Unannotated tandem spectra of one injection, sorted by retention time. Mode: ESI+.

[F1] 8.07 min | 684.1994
#mz Abundance
684.198 999
429.086 196
341.014 132
355.068 96
221.084 31
281.052 28
266.995 20
359.016 12
445.121 11
73.048 9
400.988 6
563.079 6
223.064 6
295.101 5
207.033 5
415.036 5
400.971 5

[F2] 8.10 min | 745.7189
#mz Abundance
628.603 999
604.533 501
646.605 405
630.545 267
184.072 179
264.265 144
610.588 133
603.522 118
262.251 92
630.565 75
185.078 57
646.640 46
604.499 29
100.114 24
280.247 20

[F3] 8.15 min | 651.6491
#mz Abundance
651.647 999
59.064 207
593.597 120
310.309 15
327.336 14
649.568 13
309.325 11

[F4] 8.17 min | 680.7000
#mz Abundance
680.698 999
88.114 195
593.594 150
663.449 134
607.388 37
551.328 23
495.261 20
327.335 20
617.603 19
310.308 16
309.326 15
59.065 8

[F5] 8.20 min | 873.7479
#mz Abundance
815.697 999
184.072 176
688.629 149
786.626 77
645.616 45
185.074 24
687.616 20

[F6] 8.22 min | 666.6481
#mz Abundance
666.644 999
631.554 237
649.565 155
648.627 105
593.598 72
551.501 71
364.292 62
59.063 55
365.296 54
342.306 53
341.302 46
343.309 44
363.291 35
289.248 28
290.258 21
310.311 18
590.598 16
314.277 13
547.464 13
629.536 12
608.601 12
74.099 12

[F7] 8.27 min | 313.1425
#mz Abundance
149.023 999
91.056 611
313.146 511
205.085 305
296.236 102
253.160 90
59.064 84
170.116 56
295.206 55
296.226 54
277.218 54
296.216 51
239.067 41
121.026 36
296.195 28
278.229 27

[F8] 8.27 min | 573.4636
#mz Abundance
573.463 999
556.535 245
538.530 236
59.064 222
313.277 102
314.277 96
571.644 15
239.237 6

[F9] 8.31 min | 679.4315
#mz Abundance
679.425 999
511.238 674
623.362 466
567.301 387
455.177 76
399.107 40
616.581 38
644.606 34
661.676 28
262.251 18
662.582 17
632.587 17
632.637 17
564.524 16

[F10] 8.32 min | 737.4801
#mz Abundance
737.483 999
579.536 328
702.577 270
59.063 146
263.271 118
720.597 99
178.999 61
132.136 55
684.576 48
677.508 48
702.529 42
677.479 38
636.606 37
184.067 35
677.418 29
677.444 29
432.298 26
185.080 20
74.102 16
432.276 15

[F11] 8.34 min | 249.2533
#mz Abundance
132.138 999
118.124 335
249.251 244
86.098 188
166.133 50
114.125 36
232.175 23
231.127 23
188.995 21

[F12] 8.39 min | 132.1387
#mz Abundance
132.139 999
86.098 847
58.067 114
114.129 57
90.092 42
100.112 39
115.136 36
72.083 34
74.062 21

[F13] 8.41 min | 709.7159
#mz Abundance
709.711 999
88.113 244
604.599 190
622.612 81
264.268 41
632.626 30
586.592 19
59.064 17
650.636 14
633.626 12
282.279 10
631.630 6

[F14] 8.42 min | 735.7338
#mz Abundance
735.730 999
88.114 372
630.616 341
648.624 174
264.268 65
612.604 30
282.280 11

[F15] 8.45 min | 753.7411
#mz Abundance
132.138 999
753.743 937
671.611 694
670.610 75
693.533 47
390.297 33
632.623 28
132.109 25
362.277 21

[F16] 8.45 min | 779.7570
#mz Abundance
132.138 999
779.755 898
744.620 142
762.611 33
474.324 27
473.328 26
762.649 25
743.465 22
86.098 21

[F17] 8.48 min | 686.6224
#mz Abundance
385.329 999
651.588 685
669.601 550

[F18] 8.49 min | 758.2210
#mz Abundance
758.219 999
281.051 145
503.106 125
429.089 81
341.017 67
355.069 52
415.035 49
221.085 31
147.065 13
207.032 12
326.964 10
295.103 9
266.999 6

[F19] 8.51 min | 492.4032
#mz Abundance
102.129 999
492.407 592
475.291 202
363.169 187
419.235 116
307.110 93
149.024 52
391.281 32
167.028 28
251.049 23
419.261 22
88.115 22
397.075 22
74.099 20

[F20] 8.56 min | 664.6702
#mz Abundance
664.663 999
549.487 308
646.637 167
608.389 142
629.543 105
59.064 102
552.340 75
496.265 63
647.682 54
495.267 48
629.518 40
646.600 34
279.289 34
647.450 31
647.553 27
607.390 26
565.558 25
563.408 25
278.286 25
647.524 20
647.578 20
606.440 20

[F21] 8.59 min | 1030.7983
#mz Abundance
1030.795 999
577.517 978
603.537 320
575.502 113
995.754 96
1013.774 90
672.620 70
605.547 66
935.560 54
579.530 49
972.741 36
970.694 32
845.744 29
605.566 28
651.529 24
953.585 23
339.283 22
970.747 22

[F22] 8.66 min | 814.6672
#mz Abundance
814.660 999
673.646 380
629.549 188
184.072 25
763.515 18
339.284 17
745.523 15
779.545 13
341.299 12
763.542 12
745.499 11
747.486 11
475.365 10
394.343 9
796.692 8
366.306 8

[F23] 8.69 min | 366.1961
#mz Abundance
279.093 999
366.200 435
88.114 403
201.050 62
223.108 59
331.267 41
349.230 35
282.174 32

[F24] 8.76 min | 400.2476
#mz Abundance
88.113 999
400.251 950
383.275 146
271.155 116
74.099 70
132.137 69
383.237 69
382.310 57
300.168 54
102.129 44
365.233 43
339.964 34
383.345 32
121.063 31
383.150 28
59.060 27
165.090 27
383.314 25
341.180 21
313.164 20
118.127 20

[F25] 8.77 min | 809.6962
#mz Abundance
809.689 999
59.062 36
711.610 24
668.615 21
749.491 20
774.659 16
184.077 13
749.544 12
749.590 12
550.474 11
792.598 10
766.566 9
647.560 9
626.521 9
59.075 7
703.510 6
668.593 6
655.567 6
578.499 5

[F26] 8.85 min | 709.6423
#mz Abundance
59.064 999
632.633 649
633.635 318
650.644 253
264.268 175
651.648 82
60.066 74
614.621 60
707.428 44
282.278 38
265.272 31
615.627 29

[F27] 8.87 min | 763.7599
#mz Abundance
763.761 999
658.645 206
88.113 170
184.072 70
447.324 62
676.657 43
264.270 41
632.635 37
676.639 35
578.519 28
746.551 23
640.664 22
650.629 21
633.637 20
727.554 17
676.681 17
465.339 15
310.314 15
578.539 14
339.280 14
761.149 14
628.632 13

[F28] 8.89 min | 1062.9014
#mz Abundance
672.624 999
1062.893 663
413.264 106

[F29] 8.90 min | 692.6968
#mz Abundance
692.700 999
577.517 942
672.623 101
675.493 97
59.063 75
353.347 32
282.278 31
313.274 26
310.309 23

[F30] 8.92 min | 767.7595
#mz Abundance
767.756 999
118.123 587
632.634 126
650.644 64
709.372 61
626.514 56
132.137 24
634.635 23
86.095 22
652.530 17
264.268 16
750.568 16
88.114 14
59.063 14

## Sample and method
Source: Homo sapiens
Study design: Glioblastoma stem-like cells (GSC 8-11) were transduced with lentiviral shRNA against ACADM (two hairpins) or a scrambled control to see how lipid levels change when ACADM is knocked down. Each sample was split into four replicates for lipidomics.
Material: cultured cells
Genotype: ACADM knockdown (shACADM6)
Strain: GSC 8-11
Data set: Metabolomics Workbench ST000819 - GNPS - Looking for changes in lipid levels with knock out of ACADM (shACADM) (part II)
